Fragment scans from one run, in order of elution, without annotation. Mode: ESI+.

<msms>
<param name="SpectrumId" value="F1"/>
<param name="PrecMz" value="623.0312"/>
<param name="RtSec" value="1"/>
<mz>540.007 623.032 477.991 558.016 475.994 393.972 455.988 413.979 415.972 331.954 541.009 289.941 351.959 457.983</mz>
<I>999 959 397 322 237 232 172 136 133 117 110 84 77 60</I>
</msms>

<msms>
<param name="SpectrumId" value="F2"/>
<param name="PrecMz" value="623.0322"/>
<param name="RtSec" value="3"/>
<mz>623.032 540.006 477.990 558.016 475.993 393.970 455.989 415.974 413.973 331.952 541.008 351.962 457.985 289.945</mz>
<I>999 928 396 335 263 233 190 158 154 111 104 83 77 74</I>
</msms>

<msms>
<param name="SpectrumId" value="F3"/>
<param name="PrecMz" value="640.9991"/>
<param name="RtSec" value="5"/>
<mz>602.016 202.191 478.252 583.036</mz>
<I>999 219 207 207</I>
</msms>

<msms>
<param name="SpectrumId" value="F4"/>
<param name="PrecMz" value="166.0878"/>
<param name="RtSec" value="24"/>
<mz>120.080 103.056 119.074 104.059 95.049 121.060 120.041 123.048 121.081 119.052</mz>
<I>999 974 152 140 78 58 57 51 47 45</I>
</msms>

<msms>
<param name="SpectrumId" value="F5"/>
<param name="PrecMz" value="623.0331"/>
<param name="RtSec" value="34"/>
<mz>540.005 623.033 477.990 558.016 393.970 475.993 455.991 413.978 541.014 415.971 331.954 351.956 289.943 269.938</mz>
<I>999 941 405 324 270 249 209 161 137 135 131 86 73 69</I>
</msms>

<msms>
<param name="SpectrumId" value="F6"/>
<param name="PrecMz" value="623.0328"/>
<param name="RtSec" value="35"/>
<mz>540.006 623.034 477.989 558.016 393.969 475.995 455.987 415.971 413.975 331.954 541.008 351.960 289.943 457.981</mz>
<I>999 904 451 347 282 277 232 181 164 142 116 95 81 79</I>
</msms>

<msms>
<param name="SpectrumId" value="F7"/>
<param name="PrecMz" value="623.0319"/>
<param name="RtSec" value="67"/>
<mz>540.006 623.033 477.990 558.016 475.995 393.970 455.989 413.976 415.971 541.008 331.955 351.961 289.943 269.937</mz>
<I>999 995 433 356 282 256 201 166 160 143 120 118 90 78</I>
</msms>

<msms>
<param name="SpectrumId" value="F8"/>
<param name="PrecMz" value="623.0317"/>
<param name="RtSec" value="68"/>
<mz>540.006 623.031 477.990 558.018 475.995 393.968 455.987 331.954 415.971 541.013 413.974 351.960 289.945 457.982</mz>
<I>999 880 404 313 231 222 183 168 158 146 142 103 69 66</I>
</msms>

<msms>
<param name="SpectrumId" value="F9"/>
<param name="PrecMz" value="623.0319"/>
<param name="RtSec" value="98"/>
<mz>540.006 623.032 477.989 558.016 475.992 393.969 455.985 413.972 415.971 331.952 541.008 351.961 289.941 457.983</mz>
<I>999 965 390 321 246 233 181 152 147 142 118 106 96 80</I>
</msms>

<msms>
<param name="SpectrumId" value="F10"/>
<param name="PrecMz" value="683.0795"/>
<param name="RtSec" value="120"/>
<mz>622.023 540.010 623.045 623.010 264.949 621.841 97.992 331.817</mz>
<I>999 132 125 112 45 42 41 39</I>
</msms>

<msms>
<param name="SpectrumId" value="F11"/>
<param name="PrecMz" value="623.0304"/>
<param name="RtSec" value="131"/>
<mz>540.005 623.031 477.990 558.014 475.991 393.970 455.987 413.976 415.971 331.956 541.008 351.961 289.945 457.984</mz>
<I>999 904 398 336 236 236 197 185 155 128 125 93 70 61</I>
</msms>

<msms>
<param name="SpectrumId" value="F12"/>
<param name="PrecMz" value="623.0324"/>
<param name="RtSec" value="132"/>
<mz>540.007 623.032 477.987 558.016 475.994 393.971 455.988 413.974 415.973 541.014 331.953 351.958 289.945 395.967</mz>
<I>999 953 347 307 265 253 193 163 144 128 101 82 70 59</I>
</msms>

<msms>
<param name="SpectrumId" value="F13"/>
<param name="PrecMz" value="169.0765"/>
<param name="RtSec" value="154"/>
<mz>169.078 115.052 142.064 116.969 141.044</mz>
<I>999 144 55 32 28</I>
</msms>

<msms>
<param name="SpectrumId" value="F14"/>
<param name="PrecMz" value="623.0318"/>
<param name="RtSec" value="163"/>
<mz>623.033 540.005 477.988 558.015 475.992 393.969 455.988 413.975 331.953 415.972 351.958 541.011 289.946 457.981</mz>
<I>999 965 414 357 243 225 197 166 146 115 102 100 85 78</I>
</msms>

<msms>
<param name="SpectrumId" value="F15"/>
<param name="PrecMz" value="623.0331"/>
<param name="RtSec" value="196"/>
<mz>540.006 623.031 477.988 558.016 475.994 393.970 455.987 413.976 415.972 331.953 541.008 351.956 457.985 289.942</mz>
<I>999 807 379 289 232 226 214 150 145 130 105 103 91 77</I>
</msms>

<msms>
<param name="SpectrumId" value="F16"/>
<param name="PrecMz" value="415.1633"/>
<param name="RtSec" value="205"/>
<mz>263.081 245.067 227.061 264.086 246.073 209.051 281.091 265.085 268.087 189.035 286.102 231.054 217.075 250.080</mz>
<I>999 706 239 159 153 113 95 56 48 45 40 36 36 33</I>
</msms>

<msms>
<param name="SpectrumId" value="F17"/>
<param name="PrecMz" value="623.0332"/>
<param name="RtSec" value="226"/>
<mz>540.006 623.031 477.989 558.018 393.970 475.993 455.986 413.976 415.974 331.955 541.012 351.961 289.943 457.980</mz>
<I>999 869 376 290 249 240 236 179 156 135 111 110 75 70</I>
</msms>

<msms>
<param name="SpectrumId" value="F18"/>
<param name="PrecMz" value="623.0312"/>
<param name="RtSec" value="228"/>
<mz>540.007 623.033 477.989 558.018 393.970 475.990 455.987 413.977 415.972 541.010 331.952 351.960 289.943 457.983</mz>
<I>999 841 406 391 244 231 193 191 159 118 118 99 98 71</I>
</msms>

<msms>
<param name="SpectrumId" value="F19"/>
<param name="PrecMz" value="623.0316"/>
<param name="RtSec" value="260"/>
<mz>540.008 623.031 477.987 558.017 393.970 455.986 475.995 413.977 415.970 541.013 331.954 351.960 289.941 457.984</mz>
<I>999 954 418 351 250 224 219 151 140 130 100 100 80 68</I>
</msms>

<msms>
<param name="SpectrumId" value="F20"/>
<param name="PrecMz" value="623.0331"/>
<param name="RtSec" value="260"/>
<mz>540.006 623.032 477.988 558.015 455.987 393.971 475.995 415.973 413.976 331.953 541.010 351.960 395.965 289.945</mz>
<I>999 862 402 326 248 228 225 186 176 141 116 86 67 66</I>
</msms>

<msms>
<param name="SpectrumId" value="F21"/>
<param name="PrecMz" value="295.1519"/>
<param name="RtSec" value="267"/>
<mz>121.065 135.082 149.099 191.135 122.065 150.096 105.066 170.106 285.137 293.133 117.059 208.166 109.057 201.075</mz>
<I>999 370 205 183 108 82 71 68 66 66 60 58 55 53</I>
</msms>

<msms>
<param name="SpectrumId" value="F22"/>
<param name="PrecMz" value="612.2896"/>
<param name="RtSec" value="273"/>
<mz>612.287 594.287 301.081 253.162 192.123 305.126 203.150 109.109 341.176 281.203 355.188 199.070 301.176 180.100</mz>
<I>999 99 86 82 73 71 67 64 60 60 60 59 58 57</I>
</msms>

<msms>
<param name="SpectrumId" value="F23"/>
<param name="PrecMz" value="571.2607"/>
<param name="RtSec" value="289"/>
<mz>571.262 553.247 475.341 554.244 473.293 337.156 458.346 535.219 517.216 319.141 340.125 475.289 200.174 279.158</mz>
<I>999 96 63 49 42 40 39 36 31 29 26 25 25 25</I>
</msms>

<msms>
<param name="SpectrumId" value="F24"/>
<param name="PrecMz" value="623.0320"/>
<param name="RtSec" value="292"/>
<mz>540.005 623.033 477.989 558.020 475.989 393.969 455.986 413.978 415.971 331.954 541.006 351.959 289.946 373.965</mz>
<I>999 777 400 301 233 224 204 153 149 148 119 103 81 62</I>
</msms>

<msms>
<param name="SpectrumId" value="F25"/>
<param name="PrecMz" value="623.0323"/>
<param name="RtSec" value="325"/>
<mz>540.006 623.032 477.989 558.015 475.995 455.986 393.970 415.975 413.976 331.952 351.962 541.005 457.981 289.942</mz>
<I>999 932 412 355 269 227 224 161 153 114 108 98 73 70</I>
</msms>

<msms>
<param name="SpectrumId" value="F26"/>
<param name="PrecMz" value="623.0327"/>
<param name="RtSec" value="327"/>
<mz>540.007 623.027 477.987 558.019 393.971 475.994 455.987 415.971 413.978 541.010 331.953 351.961 289.942 290.930</mz>
<I>999 889 375 305 232 214 190 157 156 100 100 82 67 56</I>
</msms>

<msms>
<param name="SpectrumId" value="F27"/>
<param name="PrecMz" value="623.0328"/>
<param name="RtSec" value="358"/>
<mz>540.007 623.032 477.989 558.018 475.991 393.968 455.985 413.978 541.008 415.975 331.952 351.957 289.945 311.949</mz>
<I>999 941 384 274 248 228 209 157 129 112 110 105 71 59</I>
</msms>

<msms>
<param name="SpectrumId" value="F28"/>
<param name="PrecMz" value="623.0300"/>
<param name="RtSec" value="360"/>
<mz>540.008 623.032 477.989 558.018 393.970 475.991 455.990 331.956 541.010 415.970 351.960 413.977 289.941 457.987</mz>
<I>999 997 470 359 246 225 211 131 106 103 97 94 84 72</I>
</msms>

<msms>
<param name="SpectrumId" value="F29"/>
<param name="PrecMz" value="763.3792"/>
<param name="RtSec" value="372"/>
<mz>421.232 422.235 321.144 365.135 221.059 184.075 146.985 322.145 423.241 203.046</mz>
<I>999 219 158 114 34 31 29 28 25 21</I>
</msms>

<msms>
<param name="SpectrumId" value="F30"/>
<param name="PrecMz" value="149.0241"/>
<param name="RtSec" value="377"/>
<mz>149.026 121.029 122.032 111.034 98.034</mz>
<I>999 861 182 155 47</I>
</msms>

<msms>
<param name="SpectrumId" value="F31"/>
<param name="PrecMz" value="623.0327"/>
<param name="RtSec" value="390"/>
<mz>540.007 623.032 477.991 558.016 475.992 393.970 455.987 413.978 331.953 415.972 351.960 541.010 289.946 478.994</mz>
<I>999 877 385 348 259 255 254 214 170 155 117 117 98 68</I>
</msms>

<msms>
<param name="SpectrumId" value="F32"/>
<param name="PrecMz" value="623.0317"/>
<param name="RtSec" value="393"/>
<mz>540.007 623.032 477.991 558.013 393.971 475.993 455.988 415.973 541.008 331.949 413.972 351.957 289.943 291.938</mz>
<I>999 952 414 322 272 194 170 146 143 108 103 96 66 63</I>
</msms>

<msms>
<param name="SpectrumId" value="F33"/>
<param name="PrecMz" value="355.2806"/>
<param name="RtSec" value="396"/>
<mz>355.281 109.102 240.192 105.072 147.114 123.121 121.098 215.101 137.125 189.163 149.057 151.151 95.089 309.281</mz>
<I>999 150 114 96 94 90 85 72 68 67 66 66 65 64</I>
</msms>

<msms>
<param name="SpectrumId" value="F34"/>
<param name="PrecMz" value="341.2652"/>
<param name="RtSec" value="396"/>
<mz>341.264 259.246 107.084 121.098 189.167 287.237 190.960 145.101 149.132 119.090 95.055 143.086 221.197 123.118</mz>
<I>999 136 125 121 112 100 98 95 87 82 76 76 76 75</I>
</msms>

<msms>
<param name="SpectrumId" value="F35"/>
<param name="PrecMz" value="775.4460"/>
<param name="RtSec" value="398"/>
<mz>399.216 313.181 159.009 400.221 314.182 401.219 263.197 315.181 161.007 184.072 160.014 395.272</mz>
<I>999 421 372 228 62 62 43 35 30 28 25 22</I>
</msms>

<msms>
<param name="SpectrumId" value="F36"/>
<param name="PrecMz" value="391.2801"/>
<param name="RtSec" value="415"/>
<mz>391.283 389.272 279.158 107.090 151.073 303.183 357.247 349.197 105.060 302.216 389.379 110.107 190.122 225.035</mz>
<I>999 107 57 56 40 39 38 37 36 36 36 34 34 33</I>
</msms>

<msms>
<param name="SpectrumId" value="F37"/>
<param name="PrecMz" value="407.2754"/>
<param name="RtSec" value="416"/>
<mz>149.025 405.300 407.274 109.101 405.247 335.209 193.122 209.112 347.250 189.166 95.087 405.208 321.217 303.192</mz>
<I>999 443 348 165 132 100 91 83 82 75 74 74 73 70</I>
</msms>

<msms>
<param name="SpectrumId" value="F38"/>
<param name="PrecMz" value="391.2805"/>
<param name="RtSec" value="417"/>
<mz>391.280 389.302 133.098 149.022 250.241 252.104 317.223 121.082 388.382 191.179 285.265 293.186 102.982 192.155</mz>
<I>999 406 99 89 76 68 65 64 64 62 62 61 60 60</I>
</msms>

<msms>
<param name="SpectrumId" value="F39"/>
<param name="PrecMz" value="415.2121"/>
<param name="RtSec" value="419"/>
<mz>415.211 95.086 357.242 119.084 413.223 163.146 413.283 191.100 331.209 123.120 150.022 413.250 354.309 321.235</mz>
<I>999 88 87 87 73 69 60 59 59 56 56 54 54 53</I>
</msms>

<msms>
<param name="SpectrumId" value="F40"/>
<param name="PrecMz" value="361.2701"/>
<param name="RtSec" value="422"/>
<mz>361.270 251.042 95.090 359.256 109.106 344.253 359.232 151.070 283.157 153.068 235.212 310.172</mz>
<I>999 124 89 65 62 53 53 52 52 51 51 51</I>
</msms>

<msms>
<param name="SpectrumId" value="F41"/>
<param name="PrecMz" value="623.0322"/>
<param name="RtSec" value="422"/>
<mz>540.005 623.032 477.989 558.018 475.991 393.970 455.986 415.971 413.973 541.012 351.958 331.952 289.946 478.992</mz>
<I>999 872 398 367 242 239 197 189 169 103 101 99 83 78</I>
</msms>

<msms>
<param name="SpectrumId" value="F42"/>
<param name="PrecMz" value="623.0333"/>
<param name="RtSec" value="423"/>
<mz>540.005 623.032 477.991 558.018 393.973 475.991 455.990 413.982 415.968 541.010 331.958 351.961 287.944 289.942</mz>
<I>999 949 450 342 263 251 235 144 119 114 109 108 74 70</I>
</msms>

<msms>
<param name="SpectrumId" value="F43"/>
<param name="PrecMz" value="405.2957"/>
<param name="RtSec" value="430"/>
<mz>405.295 403.316 149.026 403.252 107.090 291.184 383.229 135.121 137.131 184.078 332.305 135.099 387.295 245.195</mz>
<I>999 141 136 67 41 35 29 28 28 26 23 22 22 22</I>
</msms>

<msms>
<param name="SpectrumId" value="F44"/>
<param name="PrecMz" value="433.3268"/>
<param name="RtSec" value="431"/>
<mz>433.325 431.317 431.291 431.251 361.264 137.041 417.332 307.204 95.089 168.065 147.125 121.103 263.148 335.217</mz>
<I>999 137 129 65 62 59 51 48 45 43 42 38 36 36</I>
</msms>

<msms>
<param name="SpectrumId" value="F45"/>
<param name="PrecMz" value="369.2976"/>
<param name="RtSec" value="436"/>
<mz>369.293 107.088 149.135 335.298 109.103 151.147 119.083 337.266 95.090 184.077 336.295 273.252 135.117 187.143</mz>
<I>999 99 93 81 80 69 62 62 61 59 58 54 51 49</I>
</msms>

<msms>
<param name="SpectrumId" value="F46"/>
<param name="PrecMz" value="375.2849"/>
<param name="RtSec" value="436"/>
<mz>375.285 121.065 149.133 170.981 173.133 145.100 191.147 373.277 327.272 189.166</mz>
<I>999 86 65 45 43 39 39 38 36 36</I>
</msms>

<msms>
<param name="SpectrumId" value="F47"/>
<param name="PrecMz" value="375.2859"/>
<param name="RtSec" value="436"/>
<mz>375.286 121.067 373.278 373.190 145.103 270.250 134.970 135.082 137.134 193.167 146.987 325.361 241.998</mz>
<I>999 56 42 38 37 31 29 29 28 28 27 27 27</I>
</msms>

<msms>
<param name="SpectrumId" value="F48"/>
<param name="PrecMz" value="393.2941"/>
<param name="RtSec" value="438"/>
<mz>251.046 391.270 252.046 153.070 233.032 95.051 154.060 152.069 126.023 121.100 305.235 391.228 250.981 252.003</mz>
<I>999 161 137 94 85 61 48 47 35 35 34 34 29 29</I>
</msms>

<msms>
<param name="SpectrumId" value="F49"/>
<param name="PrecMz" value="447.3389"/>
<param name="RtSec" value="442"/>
<mz>447.338 445.325 251.046 445.289 319.218 305.213 444.302 373.276 377.299 191.117 163.093 152.074 263.157 178.174</mz>
<I>999 294 98 72 61 57 47 45 42 41 40 40 39 38</I>
</msms>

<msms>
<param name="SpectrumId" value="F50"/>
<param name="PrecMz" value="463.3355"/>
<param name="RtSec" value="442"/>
<mz>461.324 463.335 460.351 105.070 249.180 319.230 184.072 167.060 275.197 193.083 265.132 107.084 205.155 361.260</mz>
<I>999 700 168 158 108 88 87 75 75 73 73 72 68 68</I>
</msms>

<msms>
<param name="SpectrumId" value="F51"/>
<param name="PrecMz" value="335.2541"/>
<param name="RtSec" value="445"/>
<mz>149.026 150.022 333.288 109.106 167.038 333.259 149.137 191.142 140.064 135.109 165.129 193.175 191.183 201.935</mz>
<I>999 113 105 76 64 56 49 47 46 42 41 41 40 38</I>
</msms>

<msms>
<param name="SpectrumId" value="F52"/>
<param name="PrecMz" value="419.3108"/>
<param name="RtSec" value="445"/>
<mz>419.313 417.315 149.026 149.092 359.288 133.103 320.326 237.063 98.972 95.089 185.098 321.239 173.140 287.265</mz>
<I>999 137 50 45 34 29 28 28 27 26 26 25 25 25</I>
</msms>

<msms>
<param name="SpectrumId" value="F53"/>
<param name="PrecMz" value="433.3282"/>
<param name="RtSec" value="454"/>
<mz>433.329 431.317 431.277 149.017 193.015 139.073 195.106 179.105 373.258 192.997 389.303 151.131 235.168 191.114</mz>
<I>999 280 128 62 57 55 52 49 44 41 40 40 39 38</I>
</msms>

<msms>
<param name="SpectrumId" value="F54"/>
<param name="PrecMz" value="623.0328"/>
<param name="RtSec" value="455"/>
<mz>623.033 540.006 477.990 558.018 455.990 393.973 475.995 413.975 415.971 541.014 331.951 478.987 291.932 289.940</mz>
<I>999 988 416 399 247 235 229 164 146 131 119 99 96 91</I>
</msms>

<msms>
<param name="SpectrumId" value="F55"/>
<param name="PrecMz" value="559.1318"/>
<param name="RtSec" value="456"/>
<mz>559.131 557.411 223.066 557.334 163.143 225.041 335.219 473.364 299.066 357.076 287.002 357.046 475.340 543.378</mz>
<I>999 143 89 49 49 48 41 39 34 33 33 32 29 26</I>
</msms>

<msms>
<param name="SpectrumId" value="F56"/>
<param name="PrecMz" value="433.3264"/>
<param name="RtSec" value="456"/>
<mz>433.326 431.346 431.306 430.340 143.080 137.048 399.278 390.314 375.300 107.035 141.124 377.273 133.105 431.217</mz>
<I>999 188 109 45 41 34 31 30 28 27 27 27 26 25</I>
</msms>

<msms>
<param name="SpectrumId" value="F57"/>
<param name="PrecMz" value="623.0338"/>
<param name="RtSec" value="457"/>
<mz>540.005 623.030 477.987 558.017 475.991 393.971 455.989 413.975 331.958 415.972 540.995 289.946 351.961 457.977</mz>
<I>999 967 422 257 215 210 204 151 106 81 80 75 72 62</I>
</msms>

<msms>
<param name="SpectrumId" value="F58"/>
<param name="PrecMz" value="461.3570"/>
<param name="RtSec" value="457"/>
<mz>461.355 459.339 188.088 391.293 443.344 418.343 137.044 389.301 403.315 133.103 386.308 458.338 139.073 389.236</mz>
<I>999 286 144 71 69 57 55 55 54 50 47 47 47 41</I>
</msms>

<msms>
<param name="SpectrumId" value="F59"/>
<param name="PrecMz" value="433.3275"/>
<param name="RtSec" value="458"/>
<mz>433.327 431.305 375.282 399.270 149.022 193.010 147.120 135.112 430.420 375.327 349.269 319.256 95.089 354.323</mz>
<I>999 173 53 47 42 40 36 35 27 26 24 21 20 20</I>
</msms>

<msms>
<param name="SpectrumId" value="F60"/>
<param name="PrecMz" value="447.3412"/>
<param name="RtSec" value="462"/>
<mz>447.345 445.334 445.247 389.307 193.122 375.294 237.143 149.020 375.264 445.447 445.084 122.078 390.288 225.046</mz>
<I>999 388 82 65 60 56 51 49 44 43 42 40 40 39</I>
</msms>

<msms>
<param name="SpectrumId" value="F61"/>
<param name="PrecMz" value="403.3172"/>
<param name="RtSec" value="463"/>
<mz>403.318 184.074 145.103 133.951 401.299 347.286 191.180 184.098 291.190 105.073 261.143 149.086 333.274 401.180</mz>
<I>999 51 50 46 42 35 34 33 33 32 31 30 30 30</I>
</msms>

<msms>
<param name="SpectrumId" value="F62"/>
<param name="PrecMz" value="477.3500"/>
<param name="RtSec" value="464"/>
<mz>477.355 475.344 474.363 135.120 197.083 263.122 405.294 105.077 251.035 361.241 314.151 149.114 475.249 179.107</mz>
<I>999 737 82 76 71 67 65 64 64 64 63 62 61 61</I>
</msms>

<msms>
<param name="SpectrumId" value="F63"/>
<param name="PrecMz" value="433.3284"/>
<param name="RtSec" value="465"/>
<mz>433.325 431.341 431.247 96.095 349.269 430.438 163.151 95.085 373.309 202.158 161.128 174.997 377.318 209.073</mz>
<I>999 592 53 51 48 45 44 42 42 41 39 38 37 34</I>
</msms>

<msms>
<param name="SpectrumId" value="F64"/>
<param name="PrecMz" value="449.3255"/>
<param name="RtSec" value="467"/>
<mz>449.326 447.346 361.306 387.308 447.257 165.130 446.358 95.087 195.103 327.081 165.092 389.298 363.268 177.159</mz>
<I>999 883 115 114 114 106 99 95 75 75 69 69 66 60</I>
</msms>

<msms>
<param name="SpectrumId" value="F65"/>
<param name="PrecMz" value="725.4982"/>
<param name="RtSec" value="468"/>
<mz>385.233 363.250 386.235 251.125 364.250 287.121 386.199 361.304 363.175 365.258 403.311 387.237</mz>
<I>999 617 209 127 122 58 51 51 41 37 35 32</I>
</msms>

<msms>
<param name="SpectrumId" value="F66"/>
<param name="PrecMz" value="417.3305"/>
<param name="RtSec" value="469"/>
<mz>417.335 353.313 147.118 145.103 159.122 415.294 247.241 297.257 245.225 199.151 135.124 415.337 241.204 133.100</mz>
<I>999 173 172 152 111 111 105 102 89 87 84 82 74 72</I>
</msms>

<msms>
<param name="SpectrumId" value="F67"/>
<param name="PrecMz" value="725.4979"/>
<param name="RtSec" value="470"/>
<mz>385.233 363.248 386.236 364.251 251.127 361.309 365.261 287.125 383.250 387.241 385.132 139.002 403.307 252.121</mz>
<I>999 617 234 148 127 117 65 36 29 29 27 23 22 21</I>
</msms>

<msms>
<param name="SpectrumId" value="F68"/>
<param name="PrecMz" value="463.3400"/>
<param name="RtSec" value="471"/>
<mz>463.336 461.360 403.303 196.995 363.281 391.281 279.124 151.098 347.294 133.098 185.125 429.383 147.114 179.147</mz>
<I>999 603 108 99 94 91 74 70 69 68 65 65 64 64</I>
</msms>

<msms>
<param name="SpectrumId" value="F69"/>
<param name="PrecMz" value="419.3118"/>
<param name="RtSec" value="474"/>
<mz>419.312 417.327 347.288 150.127 417.449 263.163 147.115 151.077 321.150 120.075 417.418 95.080 184.075 345.282</mz>
<I>999 416 97 45 43 43 42 37 36 36 34 33 32 32</I>
</msms>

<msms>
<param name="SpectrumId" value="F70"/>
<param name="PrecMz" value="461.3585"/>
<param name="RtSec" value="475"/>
<mz>461.360 459.341 459.378 417.320 279.196 419.354 418.344 109.102 403.320 389.295 363.288 347.200 427.334 333.237</mz>
<I>999 505 278 93 73 58 56 55 52 48 46 45 43 42</I>
</msms>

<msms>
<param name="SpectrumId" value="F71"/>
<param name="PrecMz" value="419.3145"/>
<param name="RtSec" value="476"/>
<mz>417.330 419.320 98.986 189.138 151.071 221.190 305.242 416.422 417.404 237.097 321.129 159.117 333.257 417.226</mz>
<I>999 725 95 61 59 59 59 58 53 51 49 48 48 48</I>
</msms>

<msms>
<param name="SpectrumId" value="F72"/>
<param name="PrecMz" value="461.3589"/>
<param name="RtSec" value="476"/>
<mz>461.365 459.341 459.312 389.304 151.041 403.321 375.287 459.435 334.274 427.302 459.260 95.072 341.238 284.687</mz>
<I>999 302 195 46 40 40 38 37 36 36 36 34 33 32</I>
</msms>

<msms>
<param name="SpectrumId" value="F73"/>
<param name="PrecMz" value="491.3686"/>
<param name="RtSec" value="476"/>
<mz>491.372 489.356 488.359 488.400 389.284 209.118 135.121 359.296 279.164 207.089 225.116 319.231 429.397 140.070</mz>
<I>999 944 135 124 110 95 84 80 69 64 59 58 57 57</I>
</msms>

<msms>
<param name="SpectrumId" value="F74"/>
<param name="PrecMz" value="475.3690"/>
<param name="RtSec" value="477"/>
<mz>475.371 473.360 473.299 403.312 145.101 277.218 459.384 153.042 223.098 392.288 414.381 472.351 123.120 209.072</mz>
<I>999 293 92 51 42 35 28 26 26 25 25 24 24 23</I>
</msms>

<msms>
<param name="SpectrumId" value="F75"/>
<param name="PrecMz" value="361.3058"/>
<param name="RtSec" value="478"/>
<mz>361.306 149.024 149.000 150.028 107.082 167.032 111.078 127.077 187.125 251.125 148.951 135.119 233.233</mz>
<I>999 327 70 66 58 46 42 42 39 39 38 38 37</I>
</msms>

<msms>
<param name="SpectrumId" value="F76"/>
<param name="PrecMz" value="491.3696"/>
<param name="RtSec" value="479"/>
<mz>491.367 489.386 488.380 120.083 391.282 377.264 105.071 361.265 432.295 237.135 139.037 389.301 403.298 446.382</mz>
<I>999 990 123 68 58 54 52 48 47 42 41 41 38 36</I>
</msms>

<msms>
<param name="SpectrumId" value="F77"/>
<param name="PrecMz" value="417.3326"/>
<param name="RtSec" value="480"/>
<mz>417.331 415.280 95.091 347.291 193.125 109.062 333.264 128.065 388.326 109.096 193.173</mz>
<I>999 59 42 27 21 20 20 19 19 19 19</I>
</msms>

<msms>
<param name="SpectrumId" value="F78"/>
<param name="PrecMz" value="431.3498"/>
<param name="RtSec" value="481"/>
<mz>431.350 429.340 375.323 429.292 373.298 319.245 207.136 389.302 311.299 121.106 429.262 339.202 331.224 111.120</mz>
<I>999 117 62 49 45 41 40 40 37 37 36 30 29 28</I>
</msms>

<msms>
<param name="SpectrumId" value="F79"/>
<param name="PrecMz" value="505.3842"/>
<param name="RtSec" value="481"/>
<mz>505.380 503.371 502.397 471.342 207.100 387.310 445.352 502.501 221.116 223.092 390.282 417.336 431.335 443.344</mz>
<I>999 736 108 81 63 56 55 55 54 54 51 51 47 47</I>
</msms>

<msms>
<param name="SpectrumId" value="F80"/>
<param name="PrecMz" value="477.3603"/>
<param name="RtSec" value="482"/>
<mz>475.373 477.354 405.292 391.295 223.130 361.289 377.300 474.393 251.179 293.205 152.114 235.157 375.253 403.296</mz>
<I>999 737 207 101 95 87 79 78 77 75 65 64 64 61</I>
</msms>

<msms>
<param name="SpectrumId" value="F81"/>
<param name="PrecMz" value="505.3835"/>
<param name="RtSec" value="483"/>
<mz>503.373 347.296 502.394 487.375 391.292 207.100 291.219 433.330 502.355 447.322 161.138 467.366 443.353 375.315</mz>
<I>999 128 125 90 88 81 74 62 62 60 59 59 57 56</I>
</msms>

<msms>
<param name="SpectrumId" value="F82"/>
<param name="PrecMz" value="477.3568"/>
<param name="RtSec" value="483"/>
<mz>477.362 475.377 475.296 377.300 474.334 443.386 417.278 474.400 474.427 123.122 474.364 293.172 247.208 349.276</mz>
<I>999 559 111 89 85 83 73 71 70 68 63 59 58 57</I>
</msms>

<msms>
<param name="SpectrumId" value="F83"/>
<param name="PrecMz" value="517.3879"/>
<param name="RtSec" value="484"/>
<mz>517.386 515.398 445.364 175.068 179.103 377.239 389.305 502.394 209.112 433.322 483.337 261.155 125.028 181.083</mz>
<I>999 368 61 46 44 43 43 39 36 36 34 33 33 32</I>
</msms>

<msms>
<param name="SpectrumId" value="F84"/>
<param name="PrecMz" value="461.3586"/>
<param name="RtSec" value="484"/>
<mz>461.361 459.366 401.322 459.273 277.215 207.129 361.233 169.167 207.181 349.218 107.084 427.317 403.289 105.071</mz>
<I>999 184 33 26 24 22 21 20 20 20 19 19 17 17</I>
</msms>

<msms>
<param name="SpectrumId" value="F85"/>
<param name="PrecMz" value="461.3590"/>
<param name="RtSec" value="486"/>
<mz>461.359 459.376 427.313 149.114 401.342 391.311 375.281 341.302 437.885 137.099 393.278 417.298 221.099 388.376</mz>
<I>999 515 77 42 35 34 32 32 31 31 31 30 27 27</I>
</msms>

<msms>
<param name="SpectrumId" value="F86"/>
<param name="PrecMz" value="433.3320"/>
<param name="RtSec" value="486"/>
<mz>433.329 431.347 361.309 431.267 305.209 159.113 362.305 430.412 361.258 430.451 135.123 431.414 347.288 219.137</mz>
<I>999 630 83 69 59 55 39 35 33 32 32 30 29 28</I>
</msms>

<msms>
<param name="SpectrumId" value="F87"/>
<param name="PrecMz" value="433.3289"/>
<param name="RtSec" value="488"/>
<mz>433.324 431.346 393.296 123.122 151.109 393.255 147.121 362.306 361.305 394.292 109.101 163.122 137.059 223.196</mz>
<I>999 647 374 95 93 93 78 68 64 57 51 51 50 49</I>
</msms>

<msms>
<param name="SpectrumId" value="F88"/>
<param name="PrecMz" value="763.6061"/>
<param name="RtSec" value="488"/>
<mz>393.295 184.073 394.300 395.302 375.320 185.077 413.265</mz>
<I>999 344 250 32 26 22 21</I>
</msms>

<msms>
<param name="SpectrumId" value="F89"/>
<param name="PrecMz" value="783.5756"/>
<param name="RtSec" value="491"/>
<mz>393.296 413.264 184.074 394.298 414.268 391.316 301.142 395.305 392.317 431.347 389.338 390.334</mz>
<I>999 657 234 221 191 108 75 37 35 31 28 21</I>
</msms>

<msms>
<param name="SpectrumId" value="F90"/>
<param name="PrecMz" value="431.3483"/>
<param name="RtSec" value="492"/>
<mz>431.347 109.100 429.327 148.120 241.004 291.097 121.104 235.126 107.089 179.008 393.369</mz>
<I>999 29 26 23 22 18 16 16 16 16 16</I>
</msms>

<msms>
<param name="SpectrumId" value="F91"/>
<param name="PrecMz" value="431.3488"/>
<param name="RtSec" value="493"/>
<mz>431.346 429.293 429.247 251.205 345.242 361.311 139.064 149.130 177.077 159.072 352.380</mz>
<I>999 27 25 24 23 23 20 20 18 18 18</I>
</msms>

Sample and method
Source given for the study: animalia
Acquired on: maXis
Preparation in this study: Bile extracts, positive mode LC-MS/MS on a Bruker maXis instrument.
Sample: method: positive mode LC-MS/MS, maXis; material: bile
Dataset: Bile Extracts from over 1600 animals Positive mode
